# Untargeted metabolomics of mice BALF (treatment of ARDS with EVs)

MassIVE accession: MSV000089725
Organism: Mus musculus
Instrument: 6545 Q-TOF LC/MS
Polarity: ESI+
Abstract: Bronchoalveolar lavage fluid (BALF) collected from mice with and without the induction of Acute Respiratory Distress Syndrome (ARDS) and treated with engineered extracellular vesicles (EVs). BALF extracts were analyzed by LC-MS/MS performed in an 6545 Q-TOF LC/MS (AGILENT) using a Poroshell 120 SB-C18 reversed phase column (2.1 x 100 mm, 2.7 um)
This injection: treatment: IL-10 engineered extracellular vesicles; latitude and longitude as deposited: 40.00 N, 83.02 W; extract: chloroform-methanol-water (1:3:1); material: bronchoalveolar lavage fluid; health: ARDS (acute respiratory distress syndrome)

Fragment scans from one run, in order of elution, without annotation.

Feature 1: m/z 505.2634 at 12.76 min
#mz,rel_int
80.055,17
145.018,14
189.045,18
190.101,13
233.071,29
277.098,30
321.125,13
417.228,13
471.001,13
471.994,24
482.756,59
483.007,37
483.260,40
483.511,19
493.259,18
493.762,59
494.010,100
494.265,75

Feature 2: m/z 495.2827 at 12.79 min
#mz,rel_int
67.015,81
73.026,33
89.060,100
102.069,21
133.087,62
144.077,39
153.074,15
166.092,16
177.113,59
188.103,34
199.115,15
206.780,15
210.114,27
213.777,15
221.135,17
232.129,32
254.138,18
484.526,16

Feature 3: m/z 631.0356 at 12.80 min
#mz,rel_int
73.065,1
87.041,1
89.057,2
221.136,1
243.137,1
327.203,2
419.754,1
460.256,1
485.295,1
523.955,2
581.683,1
595.335,1
624.369,1
628.960,2
631.035,100

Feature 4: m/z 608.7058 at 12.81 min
#mz,rel_int
89.057,2
90.060,2
133.085,2
155.100,2
210.116,2
221.144,7
265.182,3
375.236,3
427.710,1
463.285,2
463.775,1
481.684,1
482.265,1
485.289,5
547.333,1
551.841,1
603.034,2
608.707,100

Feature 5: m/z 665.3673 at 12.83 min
#mz,rel_int
571.672,3
591.748,1
607.880,3
632.985,1
644.010,1
645.720,3
646.040,2
649.350,2
650.683,13
651.009,1
651.047,2
654.533,2
660.718,2
661.468,3
662.111,3
662.994,3
663.071,1
665.369,100

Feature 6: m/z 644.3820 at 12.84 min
#mz,rel_int
73.063,2
133.086,3
155.096,2
177.109,3
232.126,2
243.122,2
615.374,4
624.049,5
637.815,4
638.366,5
638.995,3
640.117,4
641.153,4
641.626,4
642.150,4
642.681,3
642.785,4
644.385,100

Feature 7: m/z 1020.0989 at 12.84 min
#mz,rel_int
158.088,1
863.797,1
947.823,1
984.648,1
989.576,1
989.605,1
990.106,1
990.478,1
1020.104,100

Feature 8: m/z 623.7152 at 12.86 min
#mz,rel_int
70.036,1
82.944,2
89.061,5
133.086,4
265.165,3
463.779,2
485.290,1
485.965,1
517.125,1
547.333,1
551.318,1
558.982,2
614.132,1
614.410,3
614.660,3
617.868,1
621.813,2
623.714,100

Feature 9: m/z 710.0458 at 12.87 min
#mz,rel_int
676.089,1
688.387,2
688.717,1
691.260,1
694.711,17
695.042,9
695.149,1
695.378,2
695.719,2
698.312,2
705.103,2
706.062,2
706.168,2
706.590,2
707.106,2
707.222,3
707.558,2
710.046,100

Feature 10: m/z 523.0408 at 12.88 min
#mz,rel_int
87.043,1
89.059,3
111.040,3
133.085,1
144.081,3
145.016,2
177.111,4
199.096,2
210.116,3
440.218,2
489.249,2
490.010,3
501.008,2
501.527,2
511.027,2
511.794,3
512.027,2
523.040,100

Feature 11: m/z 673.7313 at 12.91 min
#mz,rel_int
89.057,1
124.076,1
133.085,6
188.103,5
210.116,3
232.131,2
551.311,2
632.586,3
638.361,1
651.623,2
658.546,3
659.249,3
667.395,2
667.722,1
669.151,2
670.560,2
672.162,3
673.728,100

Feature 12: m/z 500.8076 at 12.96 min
#mz,rel_int
134.090,2
161.117,2
178.116,1
221.138,4
243.149,2
287.180,1
309.193,3
320.681,1
353.224,2
353.891,1
396.216,1
441.265,2
441.934,1
461.947,3
468.020,2
470.957,2
478.382,3
500.809,100

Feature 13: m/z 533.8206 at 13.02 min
#mz,rel_int
117.090,1
177.110,5
221.136,2
243.149,5
309.193,2
323.861,2
324.870,2
330.693,3
353.717,1
382.900,1
390.227,2
419.749,2
455.951,3
528.806,2
529.326,2
529.546,2
531.092,2
533.822,100

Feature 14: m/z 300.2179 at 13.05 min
#mz,rel_int
112.083,40
112.993,43
160.955,22
191.107,92
197.051,100
210.114,15
213.174,46
225.217,23
240.111,78
248.020,19
249.011,57
250.912,42
250.935,41
262.898,42
264.920,28
267.004,34
268.149,30
297.275,15

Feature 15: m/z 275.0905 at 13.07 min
#mz,rel_int
56.965,51
84.960,75
98.974,20
106.085,100
114.986,52
155.102,56
156.997,52
158.154,14
173.017,37
185.087,22
192.956,23
199.052,34
210.952,30
231.082,31
233.098,35
239.020,18
266.808,54
275.093,59

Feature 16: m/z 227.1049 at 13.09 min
#mz,rel_int
56.965,8
79.053,24
81.068,14
83.015,45
83.055,3
84.960,100
98.975,20
105.030,4
123.115,18
124.987,17
128.993,6
149.096,19
150.103,12
176.914,14
190.939,17
190.962,4
197.024,25
209.153,8

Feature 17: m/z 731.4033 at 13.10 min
#mz,rel_int
74.097,2
276.158,3
331.178,4
377.193,17
548.304,6
603.950,4
653.292,7
680.654,3
684.933,6
719.710,6
719.950,2
720.984,6
722.194,5
725.889,7
726.103,5
726.754,2
729.119,3
731.401,100

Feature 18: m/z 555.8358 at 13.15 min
#mz,rel_int
58.041,4
102.070,2
133.086,2
199.123,2
265.170,5
269.165,2
309.165,2
309.187,3
331.201,2
353.726,2
392.683,4
441.275,6
462.258,2
469.176,3
480.175,2
506.297,3
529.989,1
555.835,100

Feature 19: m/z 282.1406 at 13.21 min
#mz,rel_int
60.957,7
180.063,1
183.898,4
202.000,1
212.854,1
231.954,4
238.146,11
250.177,27
264.130,9
264.161,2
265.124,2
282.138,100

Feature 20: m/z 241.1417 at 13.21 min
#mz,rel_int
84.960,100
84.998,3
96.995,28
105.033,57
123.118,52
139.073,24
162.971,39
176.952,7
178.079,59
195.071,12
195.116,11
208.964,52
222.936,19
223.870,23
241.140,14

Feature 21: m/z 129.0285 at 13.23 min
#mz,rel_int
56.940,5
66.984,11
68.981,19
70.981,4
72.937,11
76.998,31
77.023,1
79.014,6
83.007,3
84.961,13
85.013,6
95.004,2
95.121,2
97.004,100
100.954,5

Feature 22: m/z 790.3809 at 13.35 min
#mz,rel_int
61.028,3
69.033,6
105.070,100
105.109,3
121.064,26
147.068,5
152.075,4
173.133,3
181.100,3
207.102,3
233.108,2
263.091,3
267.121,18
281.103,6
369.163,3
387.181,68
661.218,5
742.677,3

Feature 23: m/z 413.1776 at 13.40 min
#mz,rel_int
81.033,2
87.025,3
98.986,2
105.070,100
106.078,3
111.044,5
121.064,12
140.961,3
141.136,7
155.050,4
192.951,7
240.992,6
252.053,2
332.958,5
349.203,3
375.141,3
381.270,3
413.173,20

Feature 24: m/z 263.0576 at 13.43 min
#mz,rel_int
83.086,43
84.959,65
126.944,41
126.994,100
149.027,30
154.948,24
156.889,45
165.013,45
169.916,33
180.974,31
184.975,28
186.988,33
187.026,62
198.940,46
203.103,47
230.980,24
244.917,36
263.057,44

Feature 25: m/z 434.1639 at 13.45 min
#mz,rel_int
229.143,1
248.096,1
341.182,4
370.871,1
388.346,1
389.186,3
401.890,1
402.972,1
403.115,1
403.134,3
403.158,1
403.272,1
416.240,4
416.760,2
424.032,3
431.960,2
434.164,100

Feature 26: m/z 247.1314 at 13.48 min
#mz,rel_int
170.931,2
173.041,2
189.057,2
191.070,1
196.859,1
214.919,14
215.095,4
244.953,1
247.132,100

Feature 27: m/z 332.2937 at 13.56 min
#mz,rel_int
57.071,16
90.987,13
133.099,54
160.071,32
172.941,36
213.057,16
236.898,36
250.908,23
250.944,24
251.064,17
254.906,16
256.929,16
256.997,100
264.983,26
283.171,26
287.003,31
300.094,28
315.155,18

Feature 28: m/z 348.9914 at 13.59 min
#mz,rel_int
60.081,33
127.108,56
129.071,48
151.114,47
190.993,30
220.016,52
223.091,36
227.936,36
245.140,47
256.271,71
284.824,54
289.178,32
291.158,60
295.013,42
298.836,50
312.951,56
317.195,50
331.192,100

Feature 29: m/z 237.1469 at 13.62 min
#mz,rel_int
84.959,100
128.964,24
139.065,38
146.973,30
147.958,20
149.020,20
154.966,18
160.897,20
168.113,35
172.928,30
186.913,39
188.989,19
190.934,34
191.054,25
204.978,34
205.054,46
207.065,29
208.085,29

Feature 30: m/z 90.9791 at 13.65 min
#mz,rel_int
58.961,19
59.028,13
59.064,1
62.983,5
62.998,10
63.045,8
63.080,1
73.047,14
73.078,1
74.982,10
82.960,10
90.978,100

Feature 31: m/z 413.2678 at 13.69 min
#mz,rel_int
83.084,78
84.962,28
89.060,35
109.053,38
125.124,27
249.129,32
257.021,28
272.900,52
301.142,54
326.853,41
333.141,29
335.075,28
337.364,32
345.171,28
349.031,24
356.119,27
381.177,43
413.269,100

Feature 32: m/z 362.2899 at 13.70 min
#mz,rel_int
83.010,2
109.101,2
156.139,4
209.044,3
251.020,2
256.263,5
274.273,13
274.871,2
281.263,3
282.260,42
283.266,5
294.075,2
300.269,7
316.155,3
318.284,9
343.283,2
344.280,6
362.290,100

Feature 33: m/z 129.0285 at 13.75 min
#mz,rel_int
97.004,26
97.056,1
98.021,1
100.932,4
101.010,4
109.022,3
110.152,1
129.030,100

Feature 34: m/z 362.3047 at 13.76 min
#mz,rel_int
85.879,2
88.075,22
120.938,5
158.959,3
212.239,3
256.265,100
257.269,4
274.287,5
282.263,59
284.905,4
300.284,38
301.275,5
317.244,4
318.297,5
326.302,6
327.277,5
344.298,59
344.350,2

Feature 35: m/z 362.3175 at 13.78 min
#mz,rel_int
70.065,6
84.079,2
88.074,3
102.091,4
106.087,5
132.103,5
146.116,6
224.233,2
256.264,49
282.261,5
300.290,100
318.299,5
326.284,12
344.298,22

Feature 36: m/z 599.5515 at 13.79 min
#mz,rel_int
89.060,5
188.101,3
203.196,2
240.116,2
256.257,2
281.268,2
282.260,100
283.263,2
299.275,4
300.291,8
326.290,26
327.135,3
355.141,2
387.942,1
490.066,2
502.962,3
507.826,3
599.555,62

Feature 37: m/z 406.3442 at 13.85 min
#mz,rel_int
58.063,8
70.063,3
109.098,6
132.062,4
238.253,7
256.265,12
300.289,100
301.269,4
301.292,6
326.284,3
329.106,7
342.319,11
344.311,44
345.296,4
347.222,3
362.313,3
388.235,6
388.319,20

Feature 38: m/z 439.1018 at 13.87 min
#mz,rel_int
87.978,14
207.067,26
239.250,27
243.743,8
248.168,21
250.110,8
261.071,21
281.135,21
285.169,10
361.787,12
371.067,16
371.163,5
375.106,6
393.159,33
407.157,22
407.204,17
421.100,10
439.100,100

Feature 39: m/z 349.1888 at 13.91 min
#mz,rel_int
58.961,14
125.019,15
201.077,23
205.035,29
239.130,55
243.085,22
255.161,33
261.099,36
261.145,13
266.849,19
271.151,18
299.152,38
299.260,19
305.168,12
317.113,15
317.159,100
331.270,17
337.216,14

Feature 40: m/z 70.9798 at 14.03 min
#mz,rel_int
70.981,36
71.050,100
71.078,2
71.095,1

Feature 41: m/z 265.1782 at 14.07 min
#mz,rel_int
85.062,1
117.998,5
132.984,1
163.151,8
219.005,1
232.892,4
232.968,2
233.030,4
233.060,1
233.968,3
233.989,3
245.029,2
247.036,1
247.113,1
249.280,1
249.786,1
265.179,100

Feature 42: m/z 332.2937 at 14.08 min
#mz,rel_int
62.057,73
62.982,74
109.098,70
133.099,61
140.919,45
166.933,53
179.141,54
212.156,85
229.016,66
230.939,45
241.031,61
256.260,64
257.001,100
267.947,54
282.162,69
282.893,53
287.005,55
315.155,55

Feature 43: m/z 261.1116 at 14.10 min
#mz,rel_int
101.007,17
118.055,17
123.029,20
133.103,15
183.066,34
196.926,15
197.085,100
199.062,26
208.006,39
210.924,50
213.023,19
214.218,24
215.016,51
225.044,21
228.936,12
229.036,13
242.921,30
261.112,34

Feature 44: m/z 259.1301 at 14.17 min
#mz,rel_int
84.962,100
85.060,25
85.959,36
137.012,84
151.080,45
152.081,52
182.898,53
188.947,41
190.940,82
195.063,92
196.891,58
199.225,52
200.929,22
203.075,42
208.946,36
212.920,44
214.866,33
216.149,79

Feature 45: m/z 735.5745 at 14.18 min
#mz,rel_int
86.096,3
87.100,5
89.060,1
133.085,2
184.074,100
184.124,2
185.076,14
339.058,1
497.334,2
521.334,2
540.601,2
575.808,2
580.453,3
616.943,1
630.367,2
647.847,2
714.976,3
735.574,12

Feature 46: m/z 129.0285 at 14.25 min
#mz,rel_int
55.052,8
56.942,13
68.982,19
69.033,11
76.997,6
79.013,44
79.054,13
84.960,2
85.015,10
94.987,9
97.004,100
97.976,1
99.080,2
109.025,8

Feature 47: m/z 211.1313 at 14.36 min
#mz,rel_int
69.070,42
80.947,31
84.957,46
95.083,43
99.041,93
109.099,16
116.986,100
129.068,20
136.987,20
146.930,62
151.114,61
151.141,4
155.066,27
166.939,71
178.960,20
179.956,32

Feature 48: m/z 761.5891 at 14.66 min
#mz,rel_int
131.070,3
396.429,7
502.475,5
516.724,8
613.928,3
627.105,5
711.977,3
735.337,7
747.990,3
748.424,5
749.670,8
751.071,7
755.684,8
756.149,4
756.669,7
757.109,7
759.654,3
761.588,100

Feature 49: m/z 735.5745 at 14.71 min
#mz,rel_int
131.069,1
133.087,4
184.075,3
361.214,3
429.750,2
550.420,2
590.955,3
624.782,2
661.567,3
705.849,4
711.995,3
724.863,2
727.954,2
728.673,3
730.597,3
731.060,1
733.834,3
735.573,100

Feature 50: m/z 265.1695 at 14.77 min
#mz,rel_int
89.060,4
124.093,25
133.086,54
134.938,7
176.098,8
199.127,18
203.918,22
221.142,40
232.890,7
232.923,11
232.955,4
233.032,11
235.791,4
246.938,8
248.009,3
248.197,6
254.140,6
265.170,100

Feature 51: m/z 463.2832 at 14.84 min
#mz,rel_int
144.075,7
146.094,4
155.105,11
221.138,5
243.133,8
322.376,5
331.210,7
353.225,7
386.242,11
390.072,11
393.233,11
406.489,7
431.175,9
434.097,10
451.482,11
454.188,9
456.284,11
463.281,100

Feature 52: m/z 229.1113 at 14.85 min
#mz,rel_int
57.069,27
71.082,25
84.961,9
112.083,22
112.119,1
135.113,4
196.975,9
197.086,100
197.139,1
211.135,6
213.074,30
213.103,3
213.138,2
229.112,92

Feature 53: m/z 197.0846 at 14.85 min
#mz,rel_int
64.977,3
71.083,2
150.951,2
180.978,3
197.086,100

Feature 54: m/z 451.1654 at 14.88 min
#mz,rel_int
243.146,1
377.094,3
395.102,13
419.206,1
419.512,3
419.922,2
423.824,5
443.445,1
444.367,5
448.736,4
448.774,1
451.167,100

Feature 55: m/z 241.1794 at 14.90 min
#mz,rel_int
111.081,10
111.102,2
153.055,4
157.094,14
209.109,8
223.022,4
223.131,9
224.953,16
241.179,100

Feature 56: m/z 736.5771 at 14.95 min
#mz,rel_int
133.083,3
184.071,1
414.270,2
441.255,2
551.829,4
667.911,4
677.769,2
696.331,2
704.993,5
713.901,2
718.295,3
721.400,2
721.698,5
730.467,5
733.463,2
734.805,2
736.576,100

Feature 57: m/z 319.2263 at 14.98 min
#mz,rel_int
109.063,2
239.231,1
287.010,2
287.138,1
287.895,1
288.067,1
319.225,100

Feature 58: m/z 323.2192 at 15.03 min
#mz,rel_int
185.137,1
259.963,2
262.189,1
262.833,1
263.192,1
277.932,3
290.933,3
291.052,1
291.086,2
291.193,5
291.916,6
294.792,1
306.920,5
313.159,2
323.220,100

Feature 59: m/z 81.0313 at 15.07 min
#mz,rel_int
53.038,2
81.031,100

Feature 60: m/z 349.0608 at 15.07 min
#mz,rel_int
58.062,49
69.067,17
97.065,15
179.142,41
197.149,3
198.957,36
230.126,26
242.288,34
253.193,12
256.934,51
299.084,3
317.132,12
317.200,20
317.256,1
318.960,18
331.225,37
349.064,100

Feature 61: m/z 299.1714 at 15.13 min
#mz,rel_int
92.049,2
168.076,4
181.222,1
183.091,25
198.014,3
210.080,7
211.087,100
212.084,1
229.101,8
253.134,13
256.122,2
270.132,2
282.279,2
282.349,3
283.049,1
299.169,1

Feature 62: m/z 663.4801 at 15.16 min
#mz,rel_int
70.062,6
85.104,4
86.094,9
89.061,6
123.082,3
132.080,5
185.112,3
295.211,4
337.237,3
365.111,4
365.137,4
366.928,3
378.966,4
497.375,3
528.295,4
551.325,12
607.393,4
663.481,100

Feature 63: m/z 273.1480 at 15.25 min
#mz,rel_int
60.079,88
85.103,10
86.058,38
97.063,84
109.061,50
113.059,18
122.101,17
132.962,73
135.078,10
144.982,50
195.070,100
195.144,4
208.995,62
222.950,24
237.944,42
255.143,27
273.145,62

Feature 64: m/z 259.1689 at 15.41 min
#mz,rel_int
57.069,44
84.960,52
110.988,7
167.024,20
180.868,17
185.135,9
188.078,25
189.056,20
192.957,3
194.936,21
194.991,19
197.027,38
203.109,99
204.109,8
208.954,14
227.041,55
236.955,27
259.170,100

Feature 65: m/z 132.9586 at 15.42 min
#mz,rel_int
56.942,1
68.982,6
88.968,8
101.009,100
132.959,11

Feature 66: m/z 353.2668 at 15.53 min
#mz,rel_int
67.053,18
81.017,24
86.094,17
111.040,29
137.098,22
169.042,14
241.984,14
249.056,25
249.142,20
267.193,27
271.205,18
272.989,44
288.860,15
321.013,17
321.166,18
321.212,48
321.231,27
353.265,100

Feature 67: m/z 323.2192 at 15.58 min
#mz,rel_int
71.083,3
84.960,21
93.028,7
118.048,9
163.038,6
197.080,4
209.119,5
219.104,6
241.891,4
245.112,4
245.995,6
251.074,6
258.975,4
259.136,18
277.170,5
285.987,5
291.193,100
305.215,4

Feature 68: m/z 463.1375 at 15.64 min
#mz,rel_int
73.063,8
210.968,9
237.220,11
251.129,22
268.217,12
315.024,18
329.284,11
343.186,10
348.950,9
364.881,7
405.244,13
412.845,19
417.257,16
425.154,16
435.262,8
447.256,8
459.223,17
463.133,100

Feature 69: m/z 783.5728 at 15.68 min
#mz,rel_int
71.088,5
86.095,5
87.100,4
105.069,2
124.999,4
146.982,9
184.075,100
184.125,2
185.076,12
478.329,5
491.370,2
496.329,2
527.334,2
598.485,2
600.504,10
724.500,8
756.546,2
783.570,41

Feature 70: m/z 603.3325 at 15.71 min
#mz,rel_int
58.063,3
82.944,3
110.037,5
133.083,4
210.115,5
284.243,2
291.109,2
291.153,5
291.193,44
291.230,50
291.270,5
292.196,2
304.156,3
325.280,3
335.126,100
336.129,5
337.130,2
337.182,5

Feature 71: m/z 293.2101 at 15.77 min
#mz,rel_int
57.070,38
64.975,16
87.980,13
88.979,13
113.022,5
121.098,15
156.998,16
161.964,8
186.910,5
203.109,17
216.002,8
217.054,58
217.181,6
244.854,5
254.110,14
258.964,13
261.045,7
293.206,100

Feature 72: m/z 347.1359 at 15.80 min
#mz,rel_int
89.057,4
90.974,3
91.055,9
122.061,3
129.016,2
143.053,2
173.005,5
178.006,5
216.999,100
217.140,2
235.010,24
238.083,2
239.234,2
291.070,10
298.311,6
299.317,2
315.142,1
329.172,6

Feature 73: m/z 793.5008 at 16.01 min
#mz,rel_int
73.063,9
95.085,15
106.074,8
110.069,11
184.073,34
195.003,46
198.974,28
283.278,11
335.134,10
478.330,8
494.286,8
577.518,25
621.482,42
626.863,9
723.783,10
734.542,13
782.587,11
793.496,100

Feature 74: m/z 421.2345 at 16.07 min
#mz,rel_int
86.096,4
104.103,1
130.116,2
141.088,1
146.982,18
163.014,1
203.046,7
216.927,1
217.131,2
221.055,11
239.235,1
311.960,2
321.145,35
321.228,1
321.311,1
322.173,1
341.272,2
421.233,100
